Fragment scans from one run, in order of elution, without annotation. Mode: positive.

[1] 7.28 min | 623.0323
204.977: 8
289.948: 11
311.945: 8
329.965: 7
331.946: 10
349.960: 6
351.964: 10
353.956: 6
354.927: 6
393.969: 25
395.967: 6
413.973: 25
415.971: 21
455.985: 17
457.980: 8
475.990: 23
477.990: 37
540.008: 100
541.004: 13
558.021: 40
621.080: 7
623.033: 94

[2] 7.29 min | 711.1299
184.071: 10
219.169: 6
221.002: 3
241.110: 3
271.189: 3
301.030: 3
307.034: 3
325.206: 3
336.053: 3
342.011: 4
343.199: 5
344.980: 3
349.201: 6
353.256: 5
375.235: 6
379.284: 9
383.214: 3
411.086: 4
411.207: 3
417.039: 4
709.477: 5
711.128: 100

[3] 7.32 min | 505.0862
149.022: 5
149.049: 8
150.045: 4
167.056: 65
168.058: 17
169.057: 5
184.063: 6
184.078: 7
264.262: 5
344.978: 5
400.932: 3
400.989: 31
401.976: 10
402.971: 16
403.947: 5
404.964: 3
418.941: 15
418.993: 100
419.992: 35
420.986: 21
421.994: 4
443.992: 3

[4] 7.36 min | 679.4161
126.053: 5
138.056: 8
144.066: 13
156.074: 4
167.032: 6
179.023: 3
184.073: 36
186.073: 11
204.088: 17
215.057: 3
252.221: 3
252.262: 4
264.266: 33
265.263: 6
274.088: 6
282.280: 11
325.215: 5
349.208: 6
375.234: 4
520.510: 6
677.413: 3
679.419: 100

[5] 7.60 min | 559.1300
223.064: 2
224.062: 1
225.046: 2
226.042: 1
227.039: 1
285.008: 1
286.011: 1
287.005: 1
299.060: 1
300.061: 1
301.059: 2
302.058: 1
355.068: 1
356.069: 1
357.069: 2
358.068: 1
559.129: 100

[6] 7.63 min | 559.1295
223.062: 2
224.061: 1
225.046: 3
226.044: 2
227.040: 2
285.012: 1
286.010: 1
287.005: 2
299.061: 1
300.063: 2
301.060: 2
302.063: 1
303.021: 1
305.020: 1
355.070: 1
356.063: 1
357.068: 2
358.066: 1
559.128: 100

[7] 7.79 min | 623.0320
125.994: 8
269.938: 12
289.940: 10
290.928: 10
291.940: 8
331.952: 16
333.951: 8
351.963: 18
393.967: 24
395.970: 8
413.977: 22
415.969: 14
455.984: 29
457.989: 10
475.992: 23
477.989: 36
540.006: 100
541.008: 14
558.018: 46
620.100: 9
621.100: 11
623.033: 83

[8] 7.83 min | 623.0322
247.934: 9
311.949: 8
331.955: 16
333.945: 10
351.966: 13
353.955: 8
373.966: 7
393.972: 26
395.967: 7
411.979: 7
413.976: 15
415.972: 25
455.984: 24
457.988: 10
475.996: 24
477.994: 42
540.005: 93
541.010: 16
558.013: 34
620.092: 9
621.097: 19
623.031: 100

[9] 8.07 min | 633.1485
223.067: 2
224.057: 1
225.056: 2
227.038: 2
264.273: 1
285.010: 1
286.003: 1
287.004: 1
299.060: 2
300.032: 1
300.055: 1
301.049: 1
329.235: 1
355.066: 3
356.073: 2
357.057: 2
358.072: 2
359.034: 1
359.065: 1
361.027: 1
631.428: 1
633.148: 100

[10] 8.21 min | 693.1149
169.067: 4
184.071: 10
226.958: 6
241.092: 4
264.271: 9
301.055: 4
313.278: 6
359.015: 4
413.269: 5
414.258: 4
633.057: 8
633.153: 50
633.929: 4
633.995: 5
634.149: 34
635.071: 4
635.140: 22
636.112: 5
637.154: 8
691.465: 8
691.510: 6
693.117: 100

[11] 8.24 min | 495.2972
104.080: 2
158.968: 4
184.076: 12
184.882: 2
241.256: 2
268.298: 2
269.299: 2
493.358: 3
495.296: 100

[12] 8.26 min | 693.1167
151.137: 3
184.071: 6
184.893: 2
218.916: 2
223.067: 5
285.015: 2
351.133: 2
359.173: 2
360.316: 5
386.264: 2
413.258: 2
420.785: 2
459.368: 2
633.052: 2
633.131: 11
634.143: 8
635.158: 5
689.515: 5
691.463: 5
693.115: 100

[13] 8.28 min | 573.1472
101.073: 2
134.999: 2
158.957: 1
176.074: 1
199.098: 2
223.069: 1
225.061: 2
231.243: 1
237.082: 3
238.080: 2
239.072: 4
280.268: 1
300.029: 2
301.065: 2
321.259: 2
417.032: 1
542.501: 2
555.400: 1
570.497: 1
570.551: 3
570.571: 3
573.147: 100

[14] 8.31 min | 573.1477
111.043: 4
167.057: 5
184.895: 3
225.041: 3
226.050: 3
227.110: 3
282.029: 3
292.307: 3
301.064: 5
357.053: 3
358.043: 4
358.071: 4
427.365: 5
449.201: 3
463.298: 3
542.501: 5
543.522: 5
570.357: 3
570.514: 4
570.564: 4
571.569: 4
573.146: 100

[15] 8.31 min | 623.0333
204.975: 10
269.929: 10
274.940: 9
287.943: 8
289.946: 11
311.939: 8
331.955: 11
351.960: 11
393.967: 18
413.981: 19
415.973: 21
455.988: 27
457.980: 9
475.994: 24
477.991: 38
540.006: 100
541.016: 13
558.015: 24
619.459: 11
620.458: 27
621.460: 9
623.035: 100

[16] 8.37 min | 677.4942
95.046: 1
111.083: 1
138.052: 1
140.972: 1
144.075: 1
155.070: 1
184.071: 12
185.076: 2
188.064: 1
200.088: 1
200.952: 2
216.924: 1
246.106: 1
253.872: 1
264.263: 1
287.143: 1
338.337: 1
373.336: 1
493.290: 1
675.434: 1
675.481: 1
677.495: 100

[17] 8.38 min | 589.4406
111.012: 1
111.048: 1
132.988: 1
158.963: 1
171.047: 1
180.063: 1
183.107: 1
184.883: 1
188.056: 2
199.094: 1
200.101: 1
239.093: 1
242.088: 1
252.872: 1
299.059: 1
336.298: 1
434.505: 1
463.282: 3
464.295: 1
495.294: 1
587.423: 2
589.443: 100

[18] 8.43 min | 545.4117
112.047: 1
127.038: 1
135.001: 1
155.071: 2
158.968: 1
171.066: 2
184.891: 1
199.098: 1
208.092: 1
226.878: 1
259.117: 1
293.132: 3
294.872: 1
319.140: 1
333.135: 1
419.283: 4
420.282: 1
421.261: 1
471.399: 1
487.282: 1
542.487: 1
545.416: 100

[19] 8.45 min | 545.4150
127.032: 1
146.978: 1
171.061: 2
184.875: 1
199.096: 1
293.096: 1
293.134: 5
294.135: 1
333.139: 1
333.174: 1
389.225: 1
419.197: 1
419.266: 3
420.239: 1
420.281: 1
459.254: 1
460.253: 1
488.285: 1
489.387: 1
543.401: 1
543.504: 1
545.416: 100

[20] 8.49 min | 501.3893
135.116: 3
145.097: 3
158.965: 6
184.860: 3
184.888: 8
226.950: 6
249.098: 7
252.867: 7
252.891: 3
335.143: 3
375.228: 5
376.247: 4
418.990: 4
435.361: 3
442.345: 4
482.476: 4
501.388: 100

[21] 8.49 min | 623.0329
289.945: 10
331.950: 15
349.958: 10
351.957: 12
353.952: 8
373.958: 10
393.975: 21
395.969: 7
413.979: 17
415.973: 24
416.952: 7
455.983: 24
457.982: 9
475.986: 16
477.914: 8
477.989: 53
478.966: 10
494.003: 7
540.004: 100
541.001: 13
558.014: 40
623.032: 91

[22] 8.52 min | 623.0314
204.964: 7
247.917: 6
269.933: 7
287.949: 9
289.943: 14
290.932: 7
331.959: 9
351.933: 6
353.956: 10
393.972: 16
413.974: 25
415.973: 18
455.989: 26
475.993: 26
477.990: 38
539.907: 7
540.011: 100
541.018: 7
558.014: 32
559.024: 7
620.465: 7
623.035: 73

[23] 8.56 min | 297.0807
139.110: 3
207.033: 3
213.006: 3
225.012: 3
225.043: 21
226.040: 10
227.022: 5
228.999: 4
265.013: 5
266.932: 4
266.998: 36
268.006: 8
268.970: 6
281.046: 8
282.053: 3
283.030: 100
284.032: 29
285.023: 11
295.160: 3

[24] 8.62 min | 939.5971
146.983: 2
167.057: 2
226.945: 2
285.022: 2
417.155: 2
541.127: 2
542.099: 2
599.509: 2
621.496: 5
707.170: 5
708.197: 3
709.158: 2
745.471: 3
769.106: 2
804.550: 8
805.563: 4
812.495: 2
936.174: 4
937.168: 3
937.422: 2
937.583: 22
939.601: 100

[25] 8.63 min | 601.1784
158.964: 1
167.055: 3
169.053: 2
223.064: 1
225.052: 2
226.044: 1
227.040: 1
239.092: 1
283.042: 1
299.061: 4
300.062: 4
301.057: 6
302.064: 2
344.972: 1
346.965: 1
356.069: 1
357.068: 2
361.014: 1
417.045: 1
570.534: 2
571.499: 1
601.177: 100

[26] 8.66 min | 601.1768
167.051: 5
200.945: 1
223.059: 2
225.042: 3
226.951: 2
227.045: 3
299.057: 7
300.033: 2
300.065: 6
301.057: 9
302.052: 2
303.054: 1
305.015: 2
344.978: 2
350.308: 1
355.053: 2
357.068: 3
361.014: 2
570.537: 4
571.533: 2
599.472: 1
601.177: 100

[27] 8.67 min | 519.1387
147.065: 6
149.045: 15
167.054: 49
168.056: 9
169.053: 8
225.045: 18
226.044: 6
239.092: 12
241.090: 5
281.052: 11
283.029: 9
299.061: 100
300.061: 26
301.062: 13
342.985: 5
344.971: 13
345.975: 12
346.971: 6
359.030: 11
516.392: 5
517.392: 7
517.430: 7

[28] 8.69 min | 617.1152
125.086: 1
135.006: 1
195.092: 1
213.114: 1
223.062: 1
225.045: 1
226.034: 1
226.057: 1
226.946: 1
226.994: 1
282.041: 1
285.820: 1
299.057: 2
300.066: 2
301.045: 2
355.066: 1
357.063: 2
365.226: 1
556.460: 1
558.010: 1
615.415: 1
617.118: 100

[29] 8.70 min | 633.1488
132.984: 7
207.112: 7
226.948: 23
264.267: 7
301.055: 6
313.175: 5
352.298: 5
361.032: 4
378.074: 5
493.318: 4
508.337: 5
519.108: 5
561.433: 5
630.452: 5
630.536: 5
633.147: 100

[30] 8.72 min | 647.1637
223.060: 1
224.068: 1
225.049: 1
237.079: 3
238.080: 1
239.074: 3
285.008: 1
286.008: 1
287.006: 1
299.061: 2
300.060: 1
301.054: 2
355.070: 2
356.065: 1
357.064: 4
358.064: 1
359.023: 1
360.025: 1
361.026: 1
373.096: 1
375.078: 1
647.163: 100

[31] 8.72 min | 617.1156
148.950: 1
223.064: 2
224.062: 1
225.055: 2
226.048: 1
227.039: 2
242.851: 1
285.011: 1
286.010: 1
299.064: 2
300.060: 1
301.062: 4
302.030: 1
302.064: 1
355.077: 1
356.067: 1
357.053: 2
358.063: 1
373.075: 1
614.575: 1
615.503: 1
617.118: 100

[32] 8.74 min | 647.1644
223.066: 2
225.048: 1
227.042: 1
237.077: 4
238.076: 2
239.071: 2
264.271: 2
285.007: 2
286.015: 2
287.008: 3
299.065: 3
300.066: 2
301.058: 5
302.059: 1
355.065: 2
356.070: 4
357.062: 3
359.019: 2
361.025: 2
375.081: 1
645.475: 1
647.165: 100

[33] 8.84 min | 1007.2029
146.979: 3
226.951: 3
313.180: 5
356.073: 2
360.025: 2
414.954: 2
416.049: 2
418.981: 2
475.001: 2
495.294: 2
553.344: 3
553.387: 7
554.380: 2
745.446: 2
804.558: 7
805.527: 2
812.454: 4
812.525: 9
813.525: 4
814.534: 3
1003.629: 3
1007.202: 100

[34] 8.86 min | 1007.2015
226.948: 11
239.075: 6
270.964: 7
355.041: 6
355.071: 7
359.039: 6
455.059: 6
467.071: 13
467.118: 9
541.126: 10
553.382: 9
554.369: 10
621.489: 10
781.201: 8
782.197: 10
804.542: 18
805.540: 11
806.569: 6
812.518: 13
813.509: 9
814.518: 6
1007.207: 100

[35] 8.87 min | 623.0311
248.916: 11
289.938: 12
290.929: 12
292.915: 10
313.184: 21
331.962: 13
353.963: 8
371.961: 8
393.972: 22
395.973: 9
413.984: 15
415.972: 22
435.983: 13
455.987: 31
475.993: 21
477.990: 50
478.982: 9
520.010: 8
540.002: 100
541.005: 25
558.023: 38
623.029: 92

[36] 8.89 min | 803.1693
136.999: 5
167.052: 3
184.073: 18
211.020: 6
285.038: 23
286.040: 4
299.061: 4
355.063: 3
359.053: 55
360.056: 16
361.053: 10
433.077: 3
467.101: 83
468.099: 32
469.096: 21
470.095: 5
541.119: 100
542.120: 44
543.118: 36
544.118: 12
615.143: 8
616.139: 5

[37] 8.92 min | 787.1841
184.073: 4
783.185: 74
784.185: 100
785.184: 76
787.183: 11

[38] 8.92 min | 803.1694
137.001: 6
184.073: 17
211.020: 5
285.037: 23
359.055: 65
360.056: 16
361.051: 9
433.068: 4
467.099: 77
468.101: 30
469.098: 20
470.097: 5
540.991: 4
541.119: 100
542.016: 4
542.119: 49
543.117: 34
544.121: 11
615.142: 6
616.140: 4
621.479: 6
745.475: 3

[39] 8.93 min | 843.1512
781.082: 3
781.185: 24
782.191: 28
783.188: 32
784.188: 18
785.191: 8
786.180: 3
840.900: 2
841.155: 100
843.151: 93

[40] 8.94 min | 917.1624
359.050: 4
467.080: 3
467.108: 4
541.122: 5
542.130: 3
781.187: 100
782.187: 70
782.993: 2
783.187: 53
784.188: 18
785.189: 10
917.164: 6

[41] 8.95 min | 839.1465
167.056: 9
223.064: 13
225.041: 6
239.090: 8
285.014: 7
299.060: 19
344.967: 7
355.070: 16
356.076: 11
357.069: 8
359.028: 11
415.033: 14
418.985: 12
420.995: 6
475.003: 9
476.006: 6
781.189: 100
782.188: 65
783.063: 6
783.183: 53
784.160: 14
784.191: 14

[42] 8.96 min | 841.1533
184.071: 1
223.057: 1
226.942: 1
355.056: 2
357.064: 1
359.024: 1
417.032: 1
475.007: 1
491.040: 1
566.062: 1
707.165: 1
781.005: 1
781.067: 1
781.186: 14
782.187: 14
783.087: 2
783.185: 11
784.192: 6
785.100: 1
785.184: 4
786.188: 1
841.152: 100

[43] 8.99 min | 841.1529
184.063: 2
224.070: 1
226.939: 2
299.061: 3
355.060: 1
359.026: 2
359.051: 2
371.086: 1
418.990: 1
420.985: 2
707.178: 3
781.057: 3
781.189: 32
782.067: 2
782.186: 26
782.918: 1
783.185: 21
784.189: 15
785.204: 4
839.161: 2
839.236: 1
841.156: 100

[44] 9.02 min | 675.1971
167.056: 3
200.951: 2
225.059: 1
239.092: 2
240.095: 1
285.012: 2
286.013: 2
287.008: 2
299.061: 4
300.065: 2
301.056: 4
355.068: 6
356.065: 4
357.069: 9
358.069: 2
359.027: 1
360.019: 2
361.026: 2
373.082: 2
375.086: 1
431.087: 1
675.196: 100

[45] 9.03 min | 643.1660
169.055: 2
200.948: 7
223.061: 5
225.032: 3
226.038: 3
287.000: 2
299.030: 2
299.062: 6
301.052: 4
303.016: 2
304.020: 2
317.187: 2
355.075: 6
357.056: 5
358.071: 3
359.053: 3
431.092: 3
576.503: 4
610.563: 2
641.359: 2
641.430: 3
643.170: 100

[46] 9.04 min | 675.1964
167.056: 1
223.063: 1
225.049: 1
239.093: 1
241.088: 1
285.010: 2
286.011: 1
287.007: 2
299.063: 3
300.063: 2
301.057: 2
303.022: 1
355.069: 5
356.068: 4
357.068: 6
358.062: 2
359.032: 1
360.029: 1
361.024: 2
373.095: 1
375.080: 1
675.195: 100

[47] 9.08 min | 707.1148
135.004: 13
158.934: 13
184.041: 15
184.070: 100
184.888: 19
185.071: 16
200.945: 19
216.915: 14
218.937: 13
226.951: 17
301.050: 16
343.028: 12
355.057: 14
359.021: 15
360.026: 14
371.094: 21
471.275: 13
704.156: 18
704.518: 14
705.113: 14
705.162: 13
705.541: 12

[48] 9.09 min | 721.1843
167.054: 1
223.061: 1
225.042: 1
237.079: 3
238.080: 2
239.077: 2
285.007: 1
287.009: 1
299.064: 2
300.061: 1
301.059: 1
355.068: 3
356.067: 2
357.067: 3
358.064: 1
359.027: 2
360.023: 1
361.021: 2
362.026: 1
430.085: 1
431.086: 1
721.183: 100

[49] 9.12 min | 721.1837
167.055: 1
223.062: 1
225.047: 1
237.079: 5
238.076: 2
239.074: 2
240.076: 1
285.003: 1
287.003: 1
299.058: 3
301.060: 2
355.067: 3
356.071: 3
357.065: 4
358.064: 2
359.030: 2
360.027: 2
361.021: 2
362.016: 1
373.096: 1
431.079: 1
721.182: 100

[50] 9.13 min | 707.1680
137.116: 2
144.936: 2
149.040: 2
158.964: 4
184.076: 3
216.920: 2
221.118: 2
226.942: 3
299.045: 3
303.025: 3
344.980: 2
355.077: 2
356.066: 2
361.027: 3
373.087: 2
421.304: 2
489.392: 2
639.408: 2
704.124: 4
704.486: 2
704.571: 2
707.168: 100

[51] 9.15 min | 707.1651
109.104: 2
177.041: 2
184.040: 2
184.071: 10
226.960: 2
261.153: 2
285.005: 2
301.055: 3
321.182: 2
357.061: 3
359.023: 3
418.988: 2
436.301: 2
549.247: 2
605.497: 3
703.557: 3
704.146: 4
704.516: 2
705.127: 4
705.448: 3
705.543: 5
707.168: 100

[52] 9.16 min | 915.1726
164.921: 4
299.071: 2
303.031: 2
355.075: 3
359.032: 2
371.093: 3
490.055: 2
781.158: 4
782.167: 3
911.732: 3
915.172: 100

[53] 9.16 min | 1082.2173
167.057: 1
226.937: 1
239.097: 1
299.071: 1
303.045: 1
355.072: 1
360.028: 1
416.000: 1
416.043: 1
417.022: 1
445.121: 1
491.065: 1
493.006: 1
542.107: 1
812.516: 3
813.513: 1
820.510: 1
897.519: 1
1078.338: 1
1080.231: 1
1080.357: 1
1082.220: 100

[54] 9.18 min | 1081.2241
203.097: 1
299.051: 2
301.064: 1
355.061: 3
357.066: 1
358.986: 1
359.021: 2
379.242: 1
415.026: 2
416.044: 1
432.056: 1
489.066: 2
639.092: 1
812.516: 2
813.525: 2
1066.530: 1
1077.239: 1
1079.040: 1
1079.229: 1
1081.226: 100

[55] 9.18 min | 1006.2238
158.959: 5
226.946: 5
232.901: 3
252.872: 3
294.949: 2
297.095: 2
300.906: 2
352.082: 2
355.038: 2
355.078: 3
357.065: 4
388.851: 2
429.069: 2
621.492: 3
804.562: 5
805.551: 2
806.571: 2
812.473: 3
1003.170: 3
1003.223: 4
1004.214: 4
1006.222: 100

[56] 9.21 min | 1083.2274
184.893: 2
355.072: 4
415.015: 2
541.117: 4
781.173: 2
805.555: 2
812.501: 5
813.460: 2
813.509: 3
897.510: 2
1080.228: 4
1080.274: 5
1080.479: 2
1080.929: 2
1081.031: 9
1081.225: 91
1083.220: 100

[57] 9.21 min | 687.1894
167.058: 4
223.064: 19
225.047: 13
281.064: 4
285.007: 15
286.005: 5
297.077: 6
299.060: 25
300.062: 10
301.050: 6
303.013: 6
355.065: 27
356.069: 13
357.034: 4
357.066: 12
358.065: 7
358.996: 5
371.086: 5
373.098: 4
430.097: 4
685.423: 7
687.195: 100

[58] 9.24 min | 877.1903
137.000: 2
211.020: 5
285.032: 3
359.054: 32
360.054: 9
361.050: 6
433.074: 32
434.074: 11
435.074: 6
467.101: 39
468.102: 15
469.099: 10
470.074: 2
540.975: 2
541.120: 100
542.121: 50
543.118: 34
544.116: 7
545.116: 2
615.141: 12
616.136: 6
617.137: 6

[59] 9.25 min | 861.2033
857.205: 79
858.205: 100
859.204: 76
861.200: 14

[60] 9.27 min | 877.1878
136.999: 3
211.020: 6
285.035: 4
359.055: 36
360.055: 9
361.055: 5
433.074: 32
434.075: 10
435.078: 7
467.100: 43
468.100: 16
469.099: 10
541.119: 100
542.119: 53
543.117: 32
544.121: 8
545.112: 3
615.138: 13
616.139: 6
617.139: 4

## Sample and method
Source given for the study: animalia
MS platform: maXis
Preparation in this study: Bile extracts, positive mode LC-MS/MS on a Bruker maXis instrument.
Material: bile
Method: positive mode LC-MS/MS, maXis
Data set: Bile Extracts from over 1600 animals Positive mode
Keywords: Bile Acids, Animals, Bile Salts
